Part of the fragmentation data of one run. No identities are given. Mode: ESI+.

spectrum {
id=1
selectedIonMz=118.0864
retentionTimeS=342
m/e | abundance
114.9125 | 28
118.0853 | 999
}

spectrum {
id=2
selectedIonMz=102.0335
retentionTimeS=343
m/e | abundance
79.0159 | 553
84.9587 | 322
97.0457 | 107
99.5289 | 999
99.6341 | 223
99.6698 | 157
99.7135 | 66
}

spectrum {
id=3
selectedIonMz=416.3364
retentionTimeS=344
m/e | abundance
85.0286 | 350
133.0629 | 206
136.0747 | 166
138.9701 | 166
144.0997 | 166
172.9412 | 178
195.1762 | 163
219.1113 | 178
231.0551 | 203
312.3037 | 188
339.1383 | 160
386.0572 | 172
399.2451 | 188
416.3373 | 999
}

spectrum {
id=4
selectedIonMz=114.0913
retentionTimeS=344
m/e | abundance
113.0554 | 312
114.0922 | 999
114.4739 | 159
}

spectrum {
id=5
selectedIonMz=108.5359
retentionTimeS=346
m/e | abundance
87.0017 | 256
96.0066 | 303
97.5241 | 340
98.5127 | 999
100.5091 | 319
102.1581 | 136
102.4275 | 173
}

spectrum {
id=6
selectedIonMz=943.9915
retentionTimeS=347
m/e | abundance
267.1578 | 191
385.1829 | 252
432.1960 | 247
438.1803 | 205
453.7717 | 191
519.1077 | 210
606.3012 | 219
657.4208 | 219
750.4633 | 191
768.2889 | 205
828.7226 | 205
906.8053 | 266
941.9927 | 233
943.9838 | 999
}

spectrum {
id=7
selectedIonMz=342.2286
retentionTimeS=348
m/e | abundance
107.0704 | 763
108.0723 | 512
155.1499 | 471
183.2066 | 455
186.1323 | 138
199.1623 | 227
240.2352 | 999
241.2303 | 414
261.2455 | 309
262.2739 | 325
263.2729 | 520
271.1334 | 227
325.2445 | 455
327.0822 | 333
}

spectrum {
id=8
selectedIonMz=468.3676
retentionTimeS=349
m/e | abundance
76.0212 | 126
109.0998 | 126
144.1007 | 137
145.0103 | 155
157.1222 | 160
173.1164 | 137
223.1731 | 140
261.2574 | 130
289.2532 | 208
299.7122 | 169
307.2669 | 201
405.2856 | 128
425.1494 | 153
468.3706 | 999
}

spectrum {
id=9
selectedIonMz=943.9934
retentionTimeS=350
m/e | abundance
141.0731 | 377
250.8023 | 398
311.0017 | 275
319.2025 | 316
343.2141 | 285
403.2471 | 372
443.2046 | 347
471.3430 | 280
505.0988 | 347
527.2283 | 290
756.9083 | 290
823.8078 | 275
916.9138 | 316
943.9816 | 999
}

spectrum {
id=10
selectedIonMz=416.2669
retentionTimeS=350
m/e | abundance
99.1168 | 436
125.0600 | 536
133.0856 | 563
139.0803 | 672
140.0667 | 436
151.0667 | 581
151.0982 | 554
231.0883 | 445
255.1530 | 390
279.0629 | 436
293.2054 | 518
319.2875 | 999
320.2852 | 890
338.1908 | 454
}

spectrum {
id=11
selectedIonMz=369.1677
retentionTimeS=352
m/e | abundance
125.1355 | 291
142.9406 | 439
169.1970 | 236
190.1130 | 268
204.9777 | 217
268.2569 | 208
279.9601 | 379
290.1124 | 213
303.0769 | 213
311.2294 | 259
343.2140 | 231
350.9655 | 240
351.2411 | 324
369.1711 | 999
}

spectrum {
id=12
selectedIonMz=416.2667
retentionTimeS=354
m/e | abundance
107.0846 | 185
133.0932 | 244
151.0969 | 192
227.1792 | 203
282.1331 | 161
308.6710 | 254
319.2849 | 999
320.2850 | 457
320.3194 | 196
322.2927 | 161
381.1743 | 196
385.1084 | 216
399.1695 | 161
414.3203 | 199
}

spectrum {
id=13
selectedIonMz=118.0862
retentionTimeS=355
m/e | abundance
85.8810 | 269
99.0060 | 316
118.0888 | 999
}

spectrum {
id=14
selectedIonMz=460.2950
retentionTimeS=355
m/e | abundance
97.0633 | 184
111.1190 | 158
179.0915 | 168
195.1217 | 333
279.1990 | 191
325.9935 | 136
338.2894 | 168
363.3127 | 999
364.3162 | 268
377.2066 | 197
379.0195 | 149
380.3424 | 200
380.3831 | 158
416.3335 | 155
}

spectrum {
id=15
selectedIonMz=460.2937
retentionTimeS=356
m/e | abundance
90.0611 | 164
125.0644 | 148
133.0842 | 222
136.0700 | 156
188.9854 | 151
195.1187 | 307
257.0650 | 137
341.1768 | 166
363.3093 | 999
364.3152 | 455
380.3341 | 439
407.1848 | 156
425.2436 | 153
440.1380 | 198
}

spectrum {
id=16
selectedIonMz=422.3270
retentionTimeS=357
m/e | abundance
80.9502 | 202
135.1117 | 199
146.0992 | 169
203.0470 | 189
277.1765 | 195
301.2005 | 155
322.1750 | 159
341.2678 | 999
342.2756 | 155
343.2141 | 195
345.2279 | 192
357.1587 | 172
399.1795 | 261
422.3284 | 413
}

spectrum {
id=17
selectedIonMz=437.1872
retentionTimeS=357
m/e | abundance
142.9684 | 385
154.0943 | 366
173.1164 | 353
298.1689 | 366
341.2658 | 999
342.2682 | 411
343.2730 | 320
381.1628 | 509
405.1655 | 333
407.8830 | 353
421.2329 | 490
434.1859 | 424
435.2429 | 300
437.1935 | 327
}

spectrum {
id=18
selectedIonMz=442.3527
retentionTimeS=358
m/e | abundance
85.0279 | 150
89.0598 | 275
111.1149 | 116
233.2389 | 142
309.1743 | 159
315.7560 | 164
349.2992 | 121
363.3098 | 306
381.2366 | 133
404.1857 | 128
407.1567 | 145
407.1848 | 116
440.3466 | 142
442.3521 | 999
}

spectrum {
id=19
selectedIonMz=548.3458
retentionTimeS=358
m/e | abundance
133.0881 | 411
175.0968 | 507
184.0740 | 397
202.1670 | 419
239.0860 | 448
283.1726 | 411
386.9795 | 529
451.3612 | 955
467.1959 | 397
468.3814 | 999
484.5766 | 441
511.4001 | 566
538.0142 | 404
548.3507 | 529
}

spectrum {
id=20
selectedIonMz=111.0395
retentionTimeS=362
m/e | abundance
80.1739 | 150
96.0104 | 556
98.5080 | 323
99.0118 | 98
99.4098 | 105
99.5297 | 999
99.7312 | 165
100.5369 | 556
102.0495 | 428
108.5356 | 443
109.5174 | 331
}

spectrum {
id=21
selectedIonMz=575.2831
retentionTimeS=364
m/e | abundance
89.0578 | 176
90.9765 | 143
133.0842 | 360
226.1645 | 165
229.1399 | 145
395.1994 | 140
413.1899 | 145
455.3349 | 255
481.3650 | 258
498.4044 | 381
499.1958 | 159
522.2094 | 167
557.5497 | 145
575.2799 | 999
}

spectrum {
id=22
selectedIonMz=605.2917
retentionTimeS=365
m/e | abundance
111.0792 | 190
157.0822 | 171
239.0951 | 144
321.2442 | 155
332.9067 | 152
345.2351 | 188
379.1626 | 152
382.3279 | 135
391.6783 | 149
413.2562 | 135
430.3542 | 132
485.3412 | 287
501.3214 | 204
605.2943 | 999
}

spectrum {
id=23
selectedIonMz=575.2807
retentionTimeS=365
m/e | abundance
133.0881 | 79
171.1040 | 81
175.0283 | 76
177.1122 | 106
199.2126 | 89
221.0782 | 114
222.1377 | 93
242.0335 | 85
255.2259 | 81
349.3733 | 97
495.3083 | 81
495.3900 | 93
498.4125 | 184
575.2816 | 999
}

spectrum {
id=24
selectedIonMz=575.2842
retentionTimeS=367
m/e | abundance
114.0998 | 187
227.2003 | 194
237.1136 | 237
253.9826 | 210
373.7282 | 175
385.2918 | 288
395.1444 | 179
413.1978 | 187
415.2714 | 194
451.2088 | 233
495.3814 | 198
530.1581 | 175
573.3433 | 179
575.2850 | 999
}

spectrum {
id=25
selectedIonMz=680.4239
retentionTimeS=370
m/e | abundance
102.0647 | 586
129.0756 | 614
134.0992 | 568
175.0995 | 752
177.1141 | 999
227.2033 | 752
273.1271 | 632
341.1989 | 541
365.1357 | 825
370.2010 | 522
552.2960 | 522
583.4385 | 532
601.4907 | 586
663.3853 | 532
}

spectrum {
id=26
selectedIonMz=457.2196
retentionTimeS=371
m/e | abundance
103.0481 | 125
134.0945 | 102
151.0372 | 131
168.0354 | 127
175.0152 | 105
195.1247 | 115
204.1162 | 141
337.2517 | 102
357.2802 | 119
361.9056 | 107
377.3266 | 324
378.3256 | 209
455.3140 | 133
457.2229 | 999
}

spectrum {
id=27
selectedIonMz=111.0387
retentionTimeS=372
m/e | abundance
74.9761 | 595
87.0050 | 640
91.0278 | 831
99.0145 | 999
}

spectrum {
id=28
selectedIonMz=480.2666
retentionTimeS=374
m/e | abundance
80.0548 | 61
102.0656 | 59
125.0377 | 65
173.1216 | 64
252.8843 | 62
261.1994 | 63
399.3088 | 999
400.3092 | 247
400.3976 | 57
401.3040 | 126
433.8047 | 72
438.2006 | 59
469.2605 | 59
470.4369 | 58
}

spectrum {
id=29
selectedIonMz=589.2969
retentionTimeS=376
m/e | abundance
87.0438 | 122
177.1124 | 109
179.1288 | 131
221.1345 | 113
287.1537 | 116
297.8909 | 124
340.2155 | 104
365.1351 | 116
377.3457 | 149
470.3451 | 120
501.2683 | 120
510.4070 | 120
539.2539 | 206
589.3029 | 999
}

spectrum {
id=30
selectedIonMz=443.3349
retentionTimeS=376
m/e | abundance
144.9313 | 115
147.1174 | 128
177.1150 | 133
264.8459 | 133
266.9076 | 120
283.1960 | 118
311.1875 | 161
331.2080 | 182
342.2756 | 115
353.2449 | 172
364.3492 | 133
387.1250 | 118
427.2956 | 128
443.3307 | 999
}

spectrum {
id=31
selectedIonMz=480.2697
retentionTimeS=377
m/e | abundance
117.0921 | 45
141.0733 | 52
281.7493 | 49
283.1759 | 46
306.1999 | 47
365.1400 | 41
399.3091 | 999
399.3620 | 38
400.3137 | 351
401.3091 | 102
402.3175 | 40
431.2788 | 56
465.3758 | 43
478.3390 | 39
}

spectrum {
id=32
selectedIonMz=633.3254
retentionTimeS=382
m/e | abundance
169.1092 | 61
178.1165 | 107
239.0809 | 85
265.1006 | 73
365.1341 | 122
372.1849 | 67
406.1144 | 73
438.3855 | 92
513.3817 | 195
514.2812 | 64
514.3841 | 126
553.4337 | 96
604.0610 | 66
633.3268 | 999
}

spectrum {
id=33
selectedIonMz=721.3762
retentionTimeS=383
m/e | abundance
102.0676 | 122
124.0837 | 125
129.0778 | 114
133.0835 | 199
146.0949 | 115
154.1684 | 115
213.1221 | 189
457.1230 | 112
589.2960 | 136
601.4306 | 215
621.4435 | 123
641.4658 | 136
686.7950 | 117
721.3788 | 999
}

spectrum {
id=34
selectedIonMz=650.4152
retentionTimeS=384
m/e | abundance
89.0575 | 104
102.0687 | 143
129.0779 | 131
133.0856 | 193
146.0921 | 76
177.1144 | 128
221.1418 | 83
227.2304 | 77
231.1156 | 82
317.7126 | 101
553.4289 | 170
570.4595 | 999
571.4613 | 325
575.4135 | 119
}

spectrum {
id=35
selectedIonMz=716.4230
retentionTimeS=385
m/e | abundance
89.0641 | 60
102.0697 | 59
103.0744 | 59
124.0860 | 65
164.1006 | 63
177.1124 | 59
227.1255 | 70
259.0867 | 59
404.9777 | 69
619.4388 | 999
619.5175 | 67
620.4440 | 343
620.5202 | 65
621.4539 | 65
}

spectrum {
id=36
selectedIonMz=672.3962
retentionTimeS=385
m/e | abundance
133.0847 | 100
199.1371 | 58
213.1320 | 72
215.1480 | 57
250.8433 | 80
279.8373 | 67
280.3031 | 61
353.0807 | 55
451.2766 | 67
558.3489 | 61
575.4150 | 999
576.4149 | 238
577.4242 | 186
591.3909 | 87
}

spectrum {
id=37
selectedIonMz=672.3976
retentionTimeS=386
m/e | abundance
111.0709 | 76
117.0922 | 61
124.0771 | 60
177.1150 | 91
192.0945 | 62
240.8136 | 71
251.0805 | 89
267.2910 | 68
350.1841 | 63
438.1718 | 68
575.4138 | 999
575.4951 | 79
576.4167 | 188
577.4274 | 97
}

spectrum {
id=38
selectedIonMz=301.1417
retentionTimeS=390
m/e | abundance
86.0967 | 219
115.0766 | 182
125.0999 | 207
175.0284 | 141
176.1505 | 160
265.1532 | 241
283.2393 | 103
283.2895 | 191
287.9291 | 194
294.1694 | 160
298.2408 | 166
301.1401 | 999
}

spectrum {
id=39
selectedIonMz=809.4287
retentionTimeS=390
m/e | abundance
89.0568 | 372
124.0858 | 344
129.0755 | 287
133.0851 | 485
188.0982 | 425
221.1344 | 299
226.8108 | 307
269.9135 | 336
302.1778 | 291
305.8797 | 328
331.2259 | 287
399.8210 | 324
547.3453 | 299
809.4366 | 999
}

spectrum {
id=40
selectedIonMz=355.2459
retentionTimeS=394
m/e | abundance
89.0396 | 123
95.0835 | 116
125.0354 | 138
149.1302 | 134
177.0909 | 319
178.0916 | 108
196.8570 | 181
218.9256 | 103
219.8531 | 121
288.9384 | 116
322.9780 | 129
331.3053 | 103
353.1809 | 116
355.2457 | 999
}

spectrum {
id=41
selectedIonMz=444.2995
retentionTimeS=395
m/e | abundance
121.0617 | 679
187.1178 | 935
189.1301 | 999
216.9827 | 743
231.1182 | 653
252.1418 | 704
296.8655 | 743
309.9294 | 615
325.2256 | 666
347.3102 | 858
363.3211 | 730
375.8176 | 628
387.1276 | 794
444.3038 | 973
}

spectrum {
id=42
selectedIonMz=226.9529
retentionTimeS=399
m/e | abundance
90.9766 | 671
109.1018 | 917
114.0913 | 753
144.0829 | 931
158.9590 | 684
194.1221 | 657
209.1254 | 999
209.1936 | 602
210.1922 | 602
210.8625 | 506
}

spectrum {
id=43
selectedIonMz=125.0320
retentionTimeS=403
m/e | abundance
99.0099 | 764
118.9580 | 720
125.0354 | 999
}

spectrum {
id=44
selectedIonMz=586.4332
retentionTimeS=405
m/e | abundance
111.0707 | 601
124.0814 | 647
144.0757 | 675
164.1004 | 620
177.1100 | 740
190.1184 | 647
270.1944 | 999
272.1783 | 999
278.9066 | 629
328.2325 | 583
425.7272 | 564
445.2932 | 629
463.2936 | 611
563.3574 | 574
}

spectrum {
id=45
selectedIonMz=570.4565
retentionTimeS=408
m/e | abundance
102.0653 | 343
111.1169 | 316
129.0732 | 274
133.0851 | 366
146.0932 | 281
173.1230 | 278
177.1112 | 382
213.1222 | 293
315.1873 | 278
345.2166 | 305
487.3582 | 440
488.3666 | 274
553.4256 | 633
570.4570 | 999
}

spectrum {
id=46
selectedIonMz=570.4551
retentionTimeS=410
m/e | abundance
87.0437 | 482
113.1356 | 434
117.0899 | 827
146.0955 | 751
151.0958 | 441
173.1215 | 427
177.1086 | 475
207.7913 | 586
284.1735 | 475
307.2127 | 462
485.2591 | 469
488.3607 | 503
554.4322 | 510
570.4554 | 999
}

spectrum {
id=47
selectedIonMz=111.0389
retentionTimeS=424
m/e | abundance
87.0011 | 366
89.5054 | 458
90.5258 | 183
98.5120 | 999
98.6778 | 175
99.0158 | 511
99.5306 | 503
108.5191 | 435
}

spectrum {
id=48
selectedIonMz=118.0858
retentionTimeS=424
m/e | abundance
101.0019 | 284
118.0864 | 999
}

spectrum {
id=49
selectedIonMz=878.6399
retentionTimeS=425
m/e | abundance
89.0588 | 290
113.0553 | 241
117.1006 | 165
127.1606 | 192
133.0820 | 290
133.1018 | 162
134.0875 | 180
135.1023 | 205
177.1151 | 189
227.2001 | 168
385.2252 | 174
725.4166 | 199
873.7253 | 192
878.6442 | 999
}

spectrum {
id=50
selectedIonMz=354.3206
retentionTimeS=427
m/e | abundance
109.1019 | 999
110.9159 | 605
113.0786 | 618
133.0858 | 697
166.0929 | 539
179.1872 | 500
233.1751 | 276
267.2389 | 460
274.2518 | 171
331.3056 | 421
332.2145 | 762
335.8696 | 434
341.2135 | 907
349.3251 | 762
}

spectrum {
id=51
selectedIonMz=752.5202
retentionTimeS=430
m/e | abundance
85.1016 | 396
89.0630 | 509
133.0860 | 999
135.1046 | 477
182.0968 | 390
213.1358 | 427
309.1915 | 390
321.8608 | 446
412.1375 | 383
419.2221 | 433
462.1133 | 584
688.8383 | 421
750.2606 | 465
752.5155 | 547
}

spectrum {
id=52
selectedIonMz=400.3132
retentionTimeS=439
m/e | abundance
89.0602 | 181
114.0976 | 228
129.0393 | 173
201.1646 | 291
306.9967 | 177
307.1534 | 151
312.2964 | 151
330.8098 | 181
349.1169 | 184
358.1636 | 166
360.2509 | 195
380.3014 | 133
382.8177 | 203
400.3098 | 999
}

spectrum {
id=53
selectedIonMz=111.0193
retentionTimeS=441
m/e | abundance
90.5264 | 999
91.8737 | 318
98.5100 | 601
99.5090 | 168
100.5110 | 601
108.5170 | 734
109.5175 | 928
}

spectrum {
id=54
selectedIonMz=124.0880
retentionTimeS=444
m/e | abundance
100.0075 | 360
107.0641 | 245
107.9504 | 177
124.0891 | 999
}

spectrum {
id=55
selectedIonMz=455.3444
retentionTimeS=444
m/e | abundance
97.0984 | 500
99.1187 | 507
117.0932 | 523
124.0813 | 507
219.1757 | 507
252.1733 | 587
256.2494 | 539
286.2179 | 634
340.2113 | 999
352.3632 | 555
361.3382 | 547
386.8851 | 491
449.3005 | 563
455.3418 | 674
}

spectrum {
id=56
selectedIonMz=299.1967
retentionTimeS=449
m/e | abundance
97.0965 | 146
123.1200 | 531
142.1186 | 614
225.2298 | 468
240.2368 | 572
247.2540 | 999
267.1055 | 312
273.1367 | 395
275.2402 | 541
276.1843 | 687
282.1062 | 520
283.1790 | 552
283.2125 | 333
283.2654 | 458
}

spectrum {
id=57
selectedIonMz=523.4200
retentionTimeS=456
m/e | abundance
89.0584 | 446
90.0593 | 404
117.0899 | 418
133.0868 | 999
175.1467 | 531
184.8894 | 361
265.1717 | 581
269.2509 | 765
309.1672 | 369
327.2136 | 489
391.3323 | 369
480.2929 | 404
498.9918 | 453
523.4178 | 524
}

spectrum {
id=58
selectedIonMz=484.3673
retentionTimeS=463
m/e | abundance
86.1096 | 816
89.0584 | 915
97.1043 | 957
102.0696 | 873
117.0878 | 957
133.0810 | 985
144.0781 | 999
188.0982 | 859
196.8655 | 845
284.0965 | 816
312.7568 | 971
362.2226 | 788
367.2766 | 985
481.3651 | 802
}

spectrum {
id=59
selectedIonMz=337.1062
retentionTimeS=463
m/e | abundance
95.0854 | 228
134.0162 | 266
266.9333 | 253
289.8652 | 240
292.9261 | 196
319.1880 | 228
319.8028 | 335
337.1084 | 999
}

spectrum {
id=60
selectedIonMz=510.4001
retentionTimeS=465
m/e | abundance
133.0628 | 512
133.1064 | 378
210.0866 | 423
250.9941 | 378
271.2279 | 397
271.2607 | 359
288.8034 | 359
292.9669 | 365
349.3249 | 371
421.1088 | 410
466.3853 | 359
493.4050 | 397
494.4120 | 781
510.3991 | 999
}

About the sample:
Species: Homo sapiens
Instrument: maXis
Time: week 0.5
Material: skin swab, Armpit
Treatment: personal products before study
Method: C18 positive ESI, maXis Q-TOF
Clinical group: healthy
Data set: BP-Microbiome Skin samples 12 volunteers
